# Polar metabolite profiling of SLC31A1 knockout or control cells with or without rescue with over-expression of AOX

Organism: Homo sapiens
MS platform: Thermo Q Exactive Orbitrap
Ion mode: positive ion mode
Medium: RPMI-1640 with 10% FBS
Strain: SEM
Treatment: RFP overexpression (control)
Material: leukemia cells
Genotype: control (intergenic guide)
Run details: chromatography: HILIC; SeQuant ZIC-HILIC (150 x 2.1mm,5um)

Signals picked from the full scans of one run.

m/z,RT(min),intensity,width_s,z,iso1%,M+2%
271.092,6.76,5.3e4,15,-,-,-
653.101,6.76,5.0e4,9,-,-,-
186.040,6.76,4.8e4,12,-,-,-
198.087,6.76,4.3e4,10,-,-,-
284.113,6.76,4.2e4,6,-,-,-
121.076,6.76,4.0e4,15,-,-,-
295.052,6.76,3.9e4,6,-,-,-
167.154,6.76,3.9e4,53,-,-,-
358.123,6.79,3.5e5,19,1,17,-
191.103,6.79,3.5e5,25,-,-,-
219.098,6.79,3.3e5,16,-,-,-
124.063,6.79,2.6e5,16,-,-,-
192.050,6.79,2.4e5,19,-,-,-
436.142,6.79,2.0e5,15,-,-,-
188.092,6.79,1.9e5,22,-,-,-
195.077,6.79,1.6e5,24,-,-,-
310.112,6.79,1.5e5,10,-,-,-
401.069,6.79,1.5e5,19,-,-,-
377.118,6.79,1.4e5,25,-,-,-
227.066,6.79,1.2e5,18,-,-,-
261.144,6.79,1.2e5,30,-,-,-
156.066,6.79,1.2e5,36,-,-,-
276.107,6.79,1.0e5,18,-,-,-
289.103,6.79,9.3e4,24,-,-,-
168.085,6.79,8.9e4,30,-,-,-
559.995,6.79,8.9e4,18,-,-,-
266.104,6.79,8.6e4,7,-,-,-
236.093,6.79,8.3e4,6,-,-,-
454.054,6.79,7.5e4,12,-,-,-
258.108,6.79,7.5e4,12,-,-,-
293.086,6.79,6.9e4,16,-,-,-
243.097,6.79,5.8e4,36,-,-,-
317.097,6.79,5.7e4,19,-,-,-
241.082,6.79,5.7e4,15,-,-,-
246.097,6.79,5.7e4,18,-,-,-
120.101,6.79,5.6e4,19,-,-,-
228.098,6.79,5.6e4,18,-,-,-
303.071,6.79,5.2e4,22,-,-,-
256.082,6.79,5.1e4,15,-,-,-
222.109,6.79,4.9e4,7,-,-,-
227.103,6.79,4.8e4,16,-,-,-
197.056,6.79,4.7e4,52,-,-,-
601.333,6.79,4.6e4,19,-,-,-
303.118,6.79,4.2e4,10,-,-,-
120.071,6.79,4.2e4,15,-,-,-
183.062,6.79,3.7e4,28,-,-,-
168.077,6.79,3.4e4,9,-,-,-
182.048,6.81,2.5e5,12,-,-,-
190.107,6.81,2.5e5,63,-,-,-
183.076,6.81,1.6e5,31,-,-,-
194.048,6.81,1.2e5,25,-,-,-
315.070,6.81,1.2e5,19,-,-,-
385.087,6.81,1.1e5,21,-,-,-
205.082,6.81,8.2e4,21,-,-,-
327.070,6.81,7.9e4,30,-,-,-
299.075,6.81,7.7e4,18,-,-,-
205.118,6.81,7.7e4,21,-,-,-
341.097,6.81,6.1e4,27,-,-,-
214.032,6.81,5.1e4,16,-,-,-
198.076,6.81,4.9e4,24,-,-,-
288.107,6.81,4.9e4,16,-,-,-
311.037,6.81,4.8e4,25,-,-,-
340.113,6.81,3.7e4,36,-,-,-
167.107,6.81,3.7e4,43,-,-,-
441.160,6.81,3.7e4,9,-,-,-
433.107,6.84,1.9e5,19,1,22,-
361.123,6.84,1.3e5,33,-,-,-
187.108,6.84,1.1e5,22,-,-,-
217.118,6.84,1.1e5,22,-,-,-
120.062,6.84,1.0e5,15,-,-,-
258.072,6.84,9.5e4,16,-,-,-
413.082,6.84,8.4e4,18,-,-,-
371.052,6.84,7.8e4,15,-,-,-
510.145,6.84,7.4e4,13,-,-,-
165.066,6.84,6.8e4,27,-,-,-
127.050,6.84,6.5e4,36,-,-,-
159.113,6.84,6.4e4,46,-,-,-
396.112,6.84,5.9e4,10,-,-,-
380.117,6.84,5.4e4,12,-,-,-
282.083,6.86,1.5e5,19,-,-,-
259.092,6.86,1.4e5,27,-,-,-
123.097,6.86,1.2e5,13,-,-,-
408.112,6.86,1.1e5,16,-,-,-
304.102,6.86,9.6e4,25,-,-,-
431.092,6.86,9.0e4,21,-,-,-
158.045,6.86,8.6e4,28,-,-,-
326.107,6.86,8.0e4,18,-,-,-
361.075,6.86,7.6e4,15,-,-,-
85.028,6.86,7.4e4,28,-,-,-
852.881,6.86,6.7e4,19,-,-,-
441.062,6.86,6.6e4,15,-,-,-
487.107,6.86,6.4e4,15,-,-,-
333.081,6.86,6.0e4,22,-,-,-
428.138,6.86,5.3e4,9,-,-,-
452.321,6.86,4.9e4,116,-,-,-
538.141,6.86,4.8e4,6,-,-,-
140.071,6.86,4.8e4,19,-,-,-
318.081,6.86,4.7e4,9,-,-,-
394.133,6.86,4.3e4,10,-,-,-
306.081,6.89,1.8e5,13,-,-,-
325.063,6.89,1.6e5,18,-,-,-
319.081,6.89,1.0e5,10,-,-,-
347.107,6.89,6.8e4,24,-,-,-
379.086,6.89,6.0e4,16,-,-,-
335.107,6.89,5.6e4,19,-,-,-
272.088,6.89,5.3e4,19,-,-,-
342.059,6.89,5.1e4,10,-,-,-
89.115,6.89,4.9e4,21,-,-,-
438.123,6.89,4.6e4,7,-,-,-
273.060,6.89,4.6e4,13,-,-,-
322.112,6.89,4.1e4,9,-,-,-
160.133,6.91,2.2e5,18,-,-,-
272.076,6.91,1.4e5,31,-,-,-
288.071,6.91,1.2e5,15,-,-,-
424.144,6.91,8.1e4,15,-,-,-
302.097,6.91,7.5e4,13,-,-,-
444.378,6.91,6.9e4,113,-,-,-
413.067,6.91,6.2e4,28,-,-,-
343.063,6.91,5.7e4,15,-,-,-
274.092,6.91,5.3e4,21,-,-,-
150.027,6.91,5.1e4,7,-,-,-
155.010,6.91,4.9e4,9,-,-,-
278.075,6.91,4.6e4,12,-,-,-
228.232,6.91,4.2e4,7,-,-,-
422.128,6.91,3.7e4,7,-,-,-
386.168,6.94,1.1e5,12,-,-,-
389.122,6.94,1.1e5,34,-,-,-
424.108,6.94,9.3e4,16,-,-,-
380.154,6.94,7.8e4,22,-,-,-
323.079,6.94,7.2e4,43,-,-,-
329.086,6.94,6.7e4,28,-,-,-
440.942,6.94,5.3e4,25,-,-,-
462.091,6.94,4.5e4,13,-,-,-
116.103,6.96,2.1e5,25,-,-,-
463.088,6.96,1.7e5,22,-,-,-
403.085,6.96,1.5e5,21,-,-,-
233.066,6.96,1.3e5,33,-,-,-
274.080,6.96,1.3e5,15,-,-,-
171.096,6.96,1.0e5,48,-,-,-
329.048,6.96,6.6e4,13,-,-,-
331.064,6.96,5.0e4,18,-,-,-
297.068,6.99,1.4e5,34,-,-,-
344.057,6.99,7.2e4,40,-,-,-
163.111,6.99,6.1e4,18,-,-,-
434.127,6.99,5.8e4,19,-,-,-
212.055,6.99,5.5e4,28,-,-,-
136.039,6.99,4.7e4,21,-,-,-
256.175,6.99,4.3e4,10,-,-,-
345.080,7.01,1.6e5,88,-,-,-
154.050,7.01,1.5e5,24,-,-,-
409.084,7.01,9.0e4,16,-,-,-
219.019,7.01,8.8e4,16,-,-,-
170.118,7.01,7.6e4,45,-,-,-
160.097,7.01,6.8e4,22,-,-,-
332.097,7.01,5.8e4,25,-,-,-
367.061,7.01,5.7e4,13,-,-,-
506.149,7.01,5.5e4,9,-,-,-
349.038,7.01,5.4e4,7,-,-,-
380.090,7.01,5.3e4,66,-,-,-
442.098,7.01,4.6e4,24,-,-,-
294.054,7.01,4.4e4,44,-,-,-
299.085,7.01,4.3e4,13,-,-,-
263.065,7.03,1.9e5,22,-,-,-
373.075,7.03,1.2e5,24,-,-,-
203.075,7.03,1.2e5,25,-,-,-
490.155,7.03,9.8e4,16,-,-,-
417.065,7.03,9.2e4,25,-,-,-
404.117,7.03,8.1e4,16,-,-,-
166.050,7.03,7.6e4,58,-,-,-
127.039,7.03,5.4e4,15,-,-,-
207.124,7.03,5.4e4,51,-,-,-
257.084,7.03,4.9e4,6,-,-,-
383.148,7.03,4.0e4,10,-,-,-
117.068,7.06,3.5e5,15,-,-,-
648.191,7.06,1.2e5,12,-,-,-
230.140,7.06,1.0e5,85,-,-,-
211.071,7.06,5.4e4,45,-,-,-
482.112,7.06,5.3e4,12,-,-,-
179.082,7.06,5.2e4,33,-,-,-
380.166,7.06,4.6e4,12,-,-,-
157.097,7.08,3.5e5,18,-,-,-
161.092,7.08,2.8e5,6,-,-,-
204.123,7.08,2.5e5,13,-,-,-
158.092,7.08,1.2e5,15,-,-,-
168.069,7.08,7.3e4,96,-,-,-
159.186,7.08,7.3e4,40,-,-,-
515.119,7.08,7.2e4,19,-,-,-
703.006,7.08,6.2e4,21,-,-,-
279.058,7.08,6.2e4,63,-,-,-
554.113,7.08,6.0e4,18,-,-,-
150.055,7.08,5.9e4,22,-,-,-
480.115,7.08,5.0e4,18,-,-,-
142.123,7.08,4.7e4,16,-,-,-
183.029,7.11,2.1e5,24,-,-,-
296.131,7.11,1.2e5,82,-,-,-
116.057,7.11,1.1e5,7,-,-,-
485.070,7.11,1.0e5,18,-,-,-
165.114,7.11,9.2e4,82,-,-,-
121.087,7.11,8.4e4,15,-,-,-
146.118,7.11,7.2e4,10,-,-,-
